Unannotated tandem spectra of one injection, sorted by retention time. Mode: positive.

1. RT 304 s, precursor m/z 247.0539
```text
81.0701(373)
85.0650(705)
93.0700(350)
95.0493(289)
95.0856(581)
99.0806(445)
105.0702(339)
107.0856(509)
109.0649(361)
109.1014(455)
113.0962(312)
115.0753(365)
119.0857(485)
123.0809(313)
123.1169(605)
124.0872(386)
131.0858(429)
133.1010(338)
135.1169(399)
143.1068(343)
145.1012(451)
149.0962(495)
159.0808(525)
159.1167(484)
161.0963(287)
173.0961(409)
187.0741(408)
187.1119(771)
201.0896(385)
201.1274(511)
202.1230(344)
211.1694(318)
229.0873(404)
229.1232(394)
230.1176(328)
247.0539(9999)
```

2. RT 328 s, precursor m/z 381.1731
```text
93.0699(3510)
95.0492(3921)
105.0699(3562)
107.0857(3869)
109.0649(3952)
119.0858(4423)
123.0806(3484)
133.1012(3364)
143.0856(4238)
145.1015(4487)
157.1013(4404)
159.0804(3220)
168.0479(7821)
171.1171(5463)
173.0962(4419)
191.0889(3474)
213.1272(3225)
215.1071(3999)
229.1226(4267)
257.1172(3423)
271.1334(4189)
285.1487(3584)
299.1285(3613)
299.1644(3581)
303.1593(3549)
317.1394(5322)
327.1598(3838)
335.1505(3327)
337.1838(9999)
345.1330(3808)
345.1705(8739)
346.1729(3313)
363.1513(4978)
363.1748(4494)
364.1384(3488)
364.1859(4108)
```

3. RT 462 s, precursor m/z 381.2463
```text
81.0701(3676)
93.0700(4157)
95.0492(2702)
95.0856(3315)
97.0649(2010)
105.0699(2795)
107.0856(3298)
109.0649(3156)
109.1012(2370)
119.0856(3525)
121.0649(2116)
121.1014(3364)
123.0804(2619)
131.0857(2478)
133.1012(2929)
135.0804(2459)
137.0961(2441)
145.1013(2861)
147.0803(2488)
149.0961(3047)
151.0755(1853)
157.1013(2257)
159.0807(1986)
159.1171(2143)
161.0965(2434)
171.1171(2546)
175.1120(1808)
177.1278(2027)
187.1123(2250)
229.1220(2125)
271.1328(2304)
285.1484(2312)
346.1728(2715)
363.1803(2756)
364.1819(2741)
381.2459(9999)
```

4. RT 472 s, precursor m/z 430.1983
```text
81.0701(4704)
83.0493(9999)
93.0699(5786)
95.0493(5458)
95.0856(5004)
97.0650(4055)
105.0699(4267)
107.0857(8222)
109.0648(5727)
109.1014(3344)
119.0855(5004)
121.0650(3454)
121.1011(4680)
123.0805(3891)
125.0962(4245)
133.0416(8617)
133.1013(4343)
135.0804(4885)
139.0757(3542)
143.0257(9921)
145.1012(4328)
156.1023(5126)
157.1012(3386)
159.1172(3532)
161.0963(4477)
163.1116(3654)
173.0966(4311)
177.1280(3010)
187.1118(3029)
195.1015(3132)
270.1700(3691)
317.1751(3276)
363.1808(4040)
377.1957(3357)
381.1960(3945)
412.1858(4951)
```

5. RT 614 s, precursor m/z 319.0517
```text
79.0545(323)
81.0702(742)
91.0543(356)
93.0700(760)
95.0494(351)
95.0856(1036)
97.0648(317)
105.0700(496)
107.0857(1030)
109.1014(742)
119.0856(671)
121.1011(755)
123.0807(337)
123.1170(345)
131.0858(327)
133.1013(710)
135.0807(336)
135.1170(512)
145.1014(603)
147.1168(632)
149.1324(523)
157.1010(337)
159.1175(408)
161.0963(352)
161.1327(355)
171.1169(388)
173.1322(496)
205.1012(388)
213.1849(314)
220.1250(417)
223.1127(341)
245.1535(306)
287.1643(608)
301.1800(342)
301.2161(590)
319.0519(9999)
```

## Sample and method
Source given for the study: Ocean Environmental Samples
Acquired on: Q Exactive
This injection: method: Q Exactive LC-MS
Dataset: 220420 PlumesBlooms EnvMetabOrbi
